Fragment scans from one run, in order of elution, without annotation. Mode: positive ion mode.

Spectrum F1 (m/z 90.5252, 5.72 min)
m/z (Th)	90.5256	88.5231	88.2008	88.0229	87.0024	79.2709	79.0163	77.5334
Abund	59	38	7	100	37	12	41	4

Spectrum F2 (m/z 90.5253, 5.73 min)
m/z (Th)	90.5253	88.0242	81.5189	79.0180
Abund	86	100	53	53

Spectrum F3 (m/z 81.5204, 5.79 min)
m/z (Th)	79.0197
Abund	100

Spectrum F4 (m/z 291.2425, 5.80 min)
m/z (Th)	291.2414	274.1722	274.1162	273.2085	251.1739	250.1918	237.2223	231.2179	219.1785	209.0606	203.1835	199.0613	193.1948	189.1730	171.1105	167.1468	164.1503	163.1102	151.0934	149.1350	149.0985	141.1042	124.1140	123.1347	123.1149	109.1008	99.0859	97.1049
Abund	100	27	34	31	27	27	46	41	36	26	33	27	30	25	34	28	25	27	44	64	37	36	34	32	31	27	37	30

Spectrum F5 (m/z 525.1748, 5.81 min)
m/z (Th)	503.2175	492.2970	433.3731	405.2851	379.0472	362.1616	338.1026	327.1487	325.1344	310.1958	306.0463	305.1015	276.1576	265.0773	264.0812	261.1101	258.2784	254.0970	249.1864	243.0916	232.0875	229.0655	212.1739	212.0894	183.1092	175.0785	131.0344	130.1098
Abund	64	67	68	71	74	79	73	75	63	64	71	90	86	77	69	88	100	82	65	69	65	88	69	76	63	90	80	73

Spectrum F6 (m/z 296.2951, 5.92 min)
m/z (Th)	296.2925	294.1506	287.1378	281.1590	280.2363	279.2330	278.2927	277.2174	275.1969	264.1522	257.2443	255.2296	238.2246	237.2222	195.1396	195.0896	173.1319	169.1292	155.1453	139.1117	138.1028	115.0430	114.1151	112.1189	109.0996	107.0842	99.0780	93.0706
Abund	100	11	13	12	10	15	11	11	10	17	10	20	13	15	11	11	12	11	12	10	11	12	17	13	10	13	12	10

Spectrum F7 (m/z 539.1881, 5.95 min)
m/z (Th)	539.1906	537.3589	523.3591	519.3199	519.2838	510.0106	508.0100	498.4950	441.3353	440.2000	424.2539	403.1466	397.2364	391.9639	355.2107	337.1021	331.1924	311.6893	311.1911	296.2994	281.1725	267.1628	243.1722	226.1071	184.1129	182.0549	139.1117	93.0706
Abund	100	23	18	14	13	13	15	13	14	13	17	14	14	13	19	37	22	17	13	13	15	15	17	14	13	13	16	17

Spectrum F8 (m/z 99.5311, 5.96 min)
m/z (Th)	97.0266	79.0180
Abund	100	43

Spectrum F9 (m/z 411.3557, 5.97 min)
m/z (Th)	411.3593	393.3475	393.2994	381.4665	378.3214	376.3193	371.1624	369.3509	368.6795	368.1834	365.3468	352.1373	351.1679	350.7359	346.1932	273.1559	269.1781	234.2247	211.0922	203.0843	194.1660	175.1469	151.1252	139.0695	125.1306	115.0899	111.0919	81.0313
Abund	100	62	31	31	31	32	61	34	37	31	39	42	35	38	43	34	33	31	34	47	31	59	32	33	32	32	34	33

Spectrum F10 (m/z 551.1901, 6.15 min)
m/z (Th)	549.3878	549.2296	548.3815	535.7728	531.4144	488.8359	474.3424	473.3412	471.3461	468.3800	451.3734	386.1343	365.1422	359.2466	341.1034	338.1060	255.1116	237.1151	194.0893	193.0863	186.1228	177.1127	176.0770	150.0629	149.0597	133.0862	106.0370	105.0333
Abund	5	3	3	2	2	3	3	19	3	4	3	2	2	3	5	4	3	2	3	28	3	3	2	10	100	3	4	13

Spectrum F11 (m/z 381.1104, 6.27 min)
m/z (Th)	381.1110	379.2875	373.2135	372.2424	363.3176	360.2196	357.2485	347.2707	345.2604	342.7137	338.2308	323.3089	293.2616	293.2037	257.0977	252.1897	244.0878	233.0791	209.1211	195.1314	193.1563	186.1256	177.1604	173.1294	161.1382	133.0868	121.1069	109.0997
Abund	100	41	33	31	41	31	31	40	37	36	32	30	35	35	33	37	38	32	37	47	37	31	35	41	35	35	29	37

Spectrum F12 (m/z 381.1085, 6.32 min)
m/z (Th)	381.1132	364.1390	363.3122	363.0699	359.2249	341.2155	339.2476	337.2075	336.3389	322.3209	321.2435	301.2030	261.1073	243.1100	205.1606	199.1537	195.1534	195.1255	177.1136	171.0167	160.9917	147.1144	133.0836	127.1109	113.1296	97.1010	89.0568	83.0826
Abund	100	12	28	12	19	47	15	13	15	16	14	15	18	12	14	14	13	15	12	13	18	13	27	12	13	12	16	12

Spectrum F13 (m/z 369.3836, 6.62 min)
m/z (Th)	369.3855	367.3764	367.2759	350.3389	326.3332	325.3310	324.3824	324.3272	313.2285	275.3355	181.1278	163.0796	103.1243
Abund	100	2	2	2	4	32	3	88	2	2	2	2	2

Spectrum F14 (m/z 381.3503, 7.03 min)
m/z (Th)	379.3723	379.2380	365.3225	363.2178	348.6685	288.2777	277.2191	275.2629	266.2632	265.1840	251.0761	248.2363	247.2474	227.0567	209.1583	199.1482	188.1080	187.1494	179.1079	159.1203	158.9924	147.1192	145.0981	123.1192	121.1024	112.0768	95.0819	86.0868
Abund	41	100	47	43	40	44	39	43	41	42	39	47	50	39	41	48	41	41	42	78	46	49	42	54	41	44	45	48

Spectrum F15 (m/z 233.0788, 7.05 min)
m/z (Th)	233.0767	222.1969	216.0811	207.2106	202.1335	199.1091	193.1286	191.1169	190.9849	177.8596	174.1039	173.1019	172.0978	149.1034	149.0719	125.1662	100.9950	87.0451
Abund	100	4	3	14	10	14	13	13	8	8	6	14	8	14	11	8	9	25

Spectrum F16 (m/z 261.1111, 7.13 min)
m/z (Th)	245.8863	243.1536	241.7697	227.2605	225.0808	219.1312	217.0788	204.0800	199.0360	196.1324	187.1249	184.1094	184.0912	175.0758	163.1101	135.0775	101.0569	97.0638
Abund	20	75	82	36	79	88	66	70	9	70	82	100	91	57	98	91	84	95

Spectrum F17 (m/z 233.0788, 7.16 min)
m/z (Th)	233.0793	221.0690	209.0662	203.0672	197.1024	192.9543	189.1155	173.1004	173.0560	172.0951	170.9959	98.9395	87.0447
Abund	100	7	7	2	2	4	7	6	2	35	7	5	8

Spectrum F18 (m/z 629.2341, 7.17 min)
m/z (Th)	629.2391	627.4591	613.4643	612.4428	592.8770	548.4186	508.1924	507.1833	493.2057	430.3690	410.1287	409.1292	393.3583	376.2882	283.2731	265.1574	261.1094	255.1501	211.1325	179.1105	179.0706	173.1234	133.0825	117.0906	103.0735	102.0667	97.1010	90.0628
Abund	100	16	23	12	11	14	16	13	12	11	21	36	12	11	12	13	14	14	12	12	15	15	21	13	13	13	13	12

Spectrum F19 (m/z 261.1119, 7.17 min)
m/z (Th)	261.1131	259.2889	259.2665	243.0945	239.1214	239.0138	231.1342	227.1656	225.1463	216.1335	191.1441	189.1100	187.1058	174.9179	165.0251	119.0956
Abund	100	13	16	17	25	17	20	22	12	14	20	24	7	17	19	12

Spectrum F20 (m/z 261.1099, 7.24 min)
m/z (Th)	261.1134	253.0710	247.1067	244.1154	238.0619	237.1088	160.0898	158.9949	121.0980	99.1017	99.0403
Abund	100	8	10	13	12	14	19	9	17	8	14

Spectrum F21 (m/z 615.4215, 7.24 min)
m/z (Th)	615.4229	613.4704	612.4598	612.3272	609.6489	603.3864	553.3940	469.0392	388.3076	383.3163	369.3552	365.2325	365.1342	357.3645	349.2775	338.1077	337.1007	284.2779	241.1239	201.7971	185.1258	177.1164	158.9999	155.1081	123.1192	120.8749	110.0569	95.0857
Abund	100	13	7	9	7	8	7	7	7	7	9	8	10	9	10	10	16	7	9	8	7	7	6	7	6	7	6	7

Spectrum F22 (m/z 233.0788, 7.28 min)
m/z (Th)	233.0800	214.1069	209.0662	191.0617	175.1073	174.8101	173.0994	172.0972	130.0893	121.0651	99.9884
Abund	100	10	8	7	7	10	16	18	12	6	12

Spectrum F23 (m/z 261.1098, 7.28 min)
m/z (Th)	261.1123	254.0746	245.0607	239.1582	234.1454	231.0858	222.7779	208.1387	200.1201	186.1144	164.1655	162.0048	99.0759
Abund	100	5	9	11	4	14	3	11	9	13	12	12	16

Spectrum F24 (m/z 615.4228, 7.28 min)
m/z (Th)	615.4229	613.5529	613.4213	547.4133	537.4210	525.3766	523.3643	495.2212	482.3032	451.2894	447.2985	405.2328	395.3758	365.1302	345.0286	344.1797	337.1062	320.9818	308.1156	303.1176	293.0127	261.1097	211.1469	170.1157	119.0436	116.0731	109.0995	91.9805
Abund	100	9	9	10	9	9	9	10	9	11	12	9	18	9	10	13	24	9	9	11	10	10	14	8	10	11	9	10

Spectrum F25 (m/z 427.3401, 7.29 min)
m/z (Th)	427.3383	425.3827	411.3622	411.3148	409.3414	393.3576	316.1239	285.2206	285.1736	269.1942	237.2068	235.1596	225.0777	219.0928	215.1846	214.1709	205.0951	189.1373	179.1531	177.1665	172.1157	149.0589	119.0826	112.0894	111.1160	98.9849	91.0561	85.0715
Abund	100	6	8	8	11	6	6	9	6	6	6	6	7	6	6	10	6	6	8	6	6	6	6	6	8	6	8	7

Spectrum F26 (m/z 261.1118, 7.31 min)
m/z (Th)	261.1115	259.1736	225.1195	215.1117	211.0718	205.0666	200.1257	195.0367	186.1226	184.0969	149.1470	143.0719	121.1067
Abund	100	9	9	8	8	8	1	8	13	10	6	11	10

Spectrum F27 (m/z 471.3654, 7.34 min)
m/z (Th)	471.3650	469.3674	469.3572	469.3357	469.2115	457.3282	455.3400	454.3907	453.3360	452.3648	410.3558	353.2535	353.2092	329.0825	312.1843	283.1680	269.2040	259.1641	254.1095	207.1761	189.1091	177.1655	172.0983	165.1682	143.0815	139.0718	97.1029	97.0638
Abund	100	7	9	7	7	12	7	7	7	7	8	7	7	6	9	10	8	7	10	10	15	8	10	8	8	14	8	7

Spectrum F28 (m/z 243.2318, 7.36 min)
m/z (Th)	243.2347	227.1285	210.1341	203.9237	202.1163	200.0948	199.0752	198.1393	190.1257	186.2229	184.2071	183.0809	181.1625	173.1449	167.1029	165.1554	165.1298	153.1236	145.1244	143.1052	125.0993	119.0848	113.1274	101.0568	98.1086	97.0990	89.0599
Abund	100	49	79	44	34	73	54	47	48	56	37	39	30	20	23	55	46	66	35	63	57	49	49	44	61	55	56

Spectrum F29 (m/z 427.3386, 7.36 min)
m/z (Th)	427.3363	425.3077	423.7541	411.3582	409.3309	407.3768	394.3486	393.3450	388.2958	383.1494	380.3453	354.7160	329.1978	319.3098	310.3026	301.2098	288.1729	205.1577	203.0955	199.1481	188.1079	171.1129	145.0710	131.0870	123.1148	109.1026	107.0204	81.0718
Abund	100	15	10	16	17	9	9	16	9	9	10	9	12	12	10	9	10	9	9	10	13	10	10	10	12	9	10	13

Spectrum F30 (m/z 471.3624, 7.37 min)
m/z (Th)	471.3631	469.7928	469.3740	439.3656	411.3591	409.3574	408.3323	370.1771	363.1683	356.3278	326.2571	317.2277	285.2421	282.3001	281.2822	237.2189	233.1516	210.1109	201.1705	191.1853	189.1263	185.1311	167.0695	165.0863	161.1336	111.1106	109.1009	94.0783
Abund	100	7	18	7	10	8	7	8	8	8	7	6	8	7	7	10	8	7	8	7	7	7	7	7	8	7	13	8

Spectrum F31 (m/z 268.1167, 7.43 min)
m/z (Th)	268.1151	266.2081	264.0229	247.2302	241.1487	238.0343	233.0637	229.2159	227.0597	223.2145	222.1553	214.1302	213.2119	209.1162	189.0991	189.0773	186.1113	173.1031	172.1014	149.1349	149.0888	137.1279	123.1148	121.1002	111.0101	101.0597	87.0451
Abund	100	31	19	23	15	9	9	14	20	29	29	17	4	20	22	17	64	19	23	16	26	14	16	16	20	23	23

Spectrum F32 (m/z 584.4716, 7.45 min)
m/z (Th)	584.4660	567.4398	565.4066	442.3004	397.1767	366.1386	338.1299	337.1037	335.2132	313.2108	311.2906	303.1938	285.2274	270.1018	268.1592	246.1575	217.0523	199.1369	172.0948	165.1171	157.1177	144.9138	144.1107	141.1640	134.0650	117.0906	111.0813	86.0924
Abund	100	52	23	23	20	20	28	53	21	20	31	20	27	22	20	20	18	23	22	19	22	20	22	20	18	42	19	24

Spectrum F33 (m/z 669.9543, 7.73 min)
m/z (Th)	669.9510	668.4130	667.9758	667.4822	661.9344	661.4515	659.4595	655.4703	652.7803	651.6887	651.6196	633.5975	622.9952	597.4285	538.3281	498.2655	455.3066	387.9081	340.3508	306.1575	303.1211	227.1226	221.1359	218.0846	210.1255	174.1379	133.0874	103.0735
Abund	100	33	54	51	28	24	45	24	21	24	22	21	23	21	40	22	21	24	20	21	25	23	24	21	23	21	39	20

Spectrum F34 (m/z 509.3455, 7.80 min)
m/z (Th)	509.3459	507.3679	507.3314	493.4188	483.3427	470.3796	469.3970	469.2118	467.3474	449.3701	399.2678	391.3501	313.2603	283.1767	243.1071	223.1373	215.1790	207.1021	189.1648	177.1232	175.0995	158.0813	151.1521	134.0881	133.0865	127.1088	113.0599	109.1017
Abund	100	17	21	16	18	23	13	12	20	15	13	15	12	18	12	14	12	12	12	12	12	16	12	13	11	14	12	15

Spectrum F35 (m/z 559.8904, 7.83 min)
m/z (Th)	557.4105	551.3740	522.3919	485.3635	480.4280	462.2781	442.3049	439.2493	402.1253	366.2784	326.1678	284.1876	283.1549	276.1642	264.1976	263.1580	261.1350	233.1154	227.1722	225.0451	188.1053	185.1530	177.1181	163.1432	144.0798	133.0847	117.0907	83.0863
Abund	81	100	60	78	55	57	55	76	55	55	54	57	52	62	55	53	54	95	73	54	52	53	82	51	62	52	97	53

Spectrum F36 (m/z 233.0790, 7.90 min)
m/z (Th)	233.0792	231.2673	191.1469	176.0769	172.0935	152.0995	150.0833	142.9840	130.0836	88.0459	87.0451
Abund	100	4	9	7	31	11	8	9	11	13	12

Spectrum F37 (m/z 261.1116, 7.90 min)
m/z (Th)	261.1140	227.1586	219.1046	207.0016	205.1436	200.9366	188.0916	184.0966	172.0975	147.1168	143.1005	129.0573	120.0828	88.0552
Abund	100	4	6	6	3	6	10	8	10	7	7	10	6	9

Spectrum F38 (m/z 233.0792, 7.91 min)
m/z (Th)	233.0791	223.9456	217.1108	204.0912	202.9906	176.1190	176.0741	174.0853	173.1004	172.0984	172.0035	161.0976	139.0764	130.0870	87.0426	86.0942
Abund	100	6	8	10	13	10	21	14	17	63	20	14	14	18	18	10

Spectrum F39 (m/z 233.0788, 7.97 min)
m/z (Th)	233.0786	217.1314	215.0855	200.1257	192.9737	190.1394	190.0956	184.1613	176.0874	175.1126	175.0652	174.1011	173.9674	173.1001	172.0974	158.1812	158.0837	134.0580	123.0861	123.0398	115.9575	87.0469	86.0536	76.9986
Abund	100	3	4	5	8	9	8	2	4	3	8	9	4	17	22	1	8	6	7	6	7	7	5	1

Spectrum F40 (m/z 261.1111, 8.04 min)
m/z (Th)	227.1346	225.1554	212.0725	211.0488	199.8727	189.1101	161.1027	150.0955	145.8943	128.0474	126.0217	124.0896	113.0979
Abund	59	86	9	48	50	71	72	76	69	91	78	100	97

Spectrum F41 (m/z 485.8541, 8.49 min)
m/z (Th)	484.2544	483.4003	483.3731	477.3406	466.3564	425.4012	384.3257	351.6970	351.1967	342.1983	341.2648	336.2917	281.2624	254.1431	232.1282	210.1155	197.1528	195.1358	177.1124	173.1511	172.0935	167.0979	163.1457	158.1012	133.0848	99.0443	89.0615	87.0432
Abund	34	36	67	75	34	64	35	47	100	38	37	44	35	39	39	47	34	76	52	34	36	38	33	51	37	56	52	38

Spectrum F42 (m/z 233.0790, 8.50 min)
m/z (Th)	233.0783	215.9321	215.1557	210.9478	209.7972	206.1616	190.0985	174.0724	172.0996	171.9177	162.1012	161.0650	158.1088	158.0813	151.0984	112.0790	100.0481
Abund	100	6	9	8	12	6	10	9	45	5	11	12	13	10	9	16	17

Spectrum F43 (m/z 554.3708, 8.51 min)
m/z (Th)	554.3729	552.3923	551.3804	543.3984	543.3719	534.2598	521.8876	437.3473	401.1691	347.2409	337.1028	320.6865	295.2185	290.2221	277.2177	243.7586	221.1313	197.1222	197.0831	195.1008	181.1279	166.0895	155.1033	146.0962	131.0891	117.0972	110.1008	95.0490
Abund	100	21	25	15	26	14	16	15	16	14	15	15	20	15	18	18	15	14	15	15	16	14	16	15	14	19	14	14

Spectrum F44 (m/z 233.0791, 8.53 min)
m/z (Th)	233.0782	222.7631	205.1151	175.1021	174.1116	174.0723	173.1057	172.0975	162.0706	158.0912	150.1052	145.0861	144.8611	140.1147	127.0908	123.0751	121.0564	121.0411	87.0450
Abund	100	14	9	2	7	9	9	17	10	8	7	8	6	7	8	8	5	11	11

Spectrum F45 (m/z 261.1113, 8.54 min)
m/z (Th)	261.1119	259.1833	259.1353	246.1482	232.0268	226.1558	218.1492	209.1467	188.1843	184.1047	176.1164	139.0366	130.0825	110.0966	101.0598	94.1208	89.0355
Abund	100	11	6	12	18	17	17	17	8	14	20	16	29	7	19	17	15

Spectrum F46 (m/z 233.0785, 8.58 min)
m/z (Th)	233.0792	216.7537	215.1322	193.1229	188.1189	176.0901	173.0972	172.0960	146.0841	130.0871	107.0575	101.0589	87.0580	87.0422	79.0675
Abund	100	9	11	3	10	8	9	28	11	22	6	11	3	8	18

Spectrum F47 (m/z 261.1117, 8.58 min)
m/z (Th)	257.7705	244.2274	225.1166	219.7467	215.8852	203.1324	202.1136	201.1136	200.1230	188.1162	186.1120	184.1001	175.1126	153.0868	149.9713	125.0816
Abund	36	59	93	37	71	46	58	71	70	42	92	100	85	86	54	73

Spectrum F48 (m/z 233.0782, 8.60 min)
m/z (Th)	233.0798	218.8457	215.2021	192.1460	191.1249	190.1065	186.9209	176.1111	174.1017	173.0996	172.0974	170.8244	162.1035	158.0712	155.1155	133.0998	88.0477
Abund	100	4	9	9	9	1	6	5	7	10	14	3	11	4	8	7	8

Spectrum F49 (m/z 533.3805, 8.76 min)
m/z (Th)	533.3812	531.3761	530.4240	526.4523	516.4778	497.4228	495.3934	471.3799	470.8491	433.2028	405.3406	376.2494	365.1351	326.3109	315.1206	305.1631	303.2301	280.2593	268.2098	265.0575	264.2424	244.1339	222.0839	212.9940	203.1747	161.0925	111.1190	89.0636
Abund	100	8	2	2	2	2	2	2	2	2	2	2	3	2	2	3	2	2	2	2	2	2	2	2	2	2	3	2

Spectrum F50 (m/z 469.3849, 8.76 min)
m/z (Th)	469.3839	467.3607	467.2604	466.8197	466.4246	452.3845	451.3524	449.8247	449.3020	433.4014	430.3699	429.3629	421.3670	414.3929	409.4015	409.1682	388.2564	365.2664	332.3688	305.7051	271.2429	270.2421	254.0966	201.0915	193.1117	190.9462	151.1079	105.0692
Abund	100	17	4	6	5	5	4	4	6	5	5	5	4	5	6	5	5	6	6	4	9	6	4	5	5	6	5	5

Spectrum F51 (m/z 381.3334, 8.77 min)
m/z (Th)	381.3325	379.3654	379.2581	379.1964	379.1894	366.2931	365.3387	363.3122	352.1554	341.1059	338.3350	333.2010	321.3094	321.2809	320.3123	299.2632	257.9107	255.2611	252.2334	240.0937	237.2525	228.2324	209.1983	149.0862	139.1443	133.0883	116.1030	112.1167
Abund	100	7	9	6	7	5	8	5	6	8	7	6	7	6	8	5	7	6	5	8	8	5	6	7	6	7	6	6

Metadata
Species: Homo sapiens
Acquired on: maXis (Bruker Daltonics maXis series)
Preparation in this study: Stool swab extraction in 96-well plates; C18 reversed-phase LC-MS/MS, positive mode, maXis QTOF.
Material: human stool
Title: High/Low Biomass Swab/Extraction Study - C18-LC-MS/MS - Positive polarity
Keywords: HighBiomass, LowBiomass
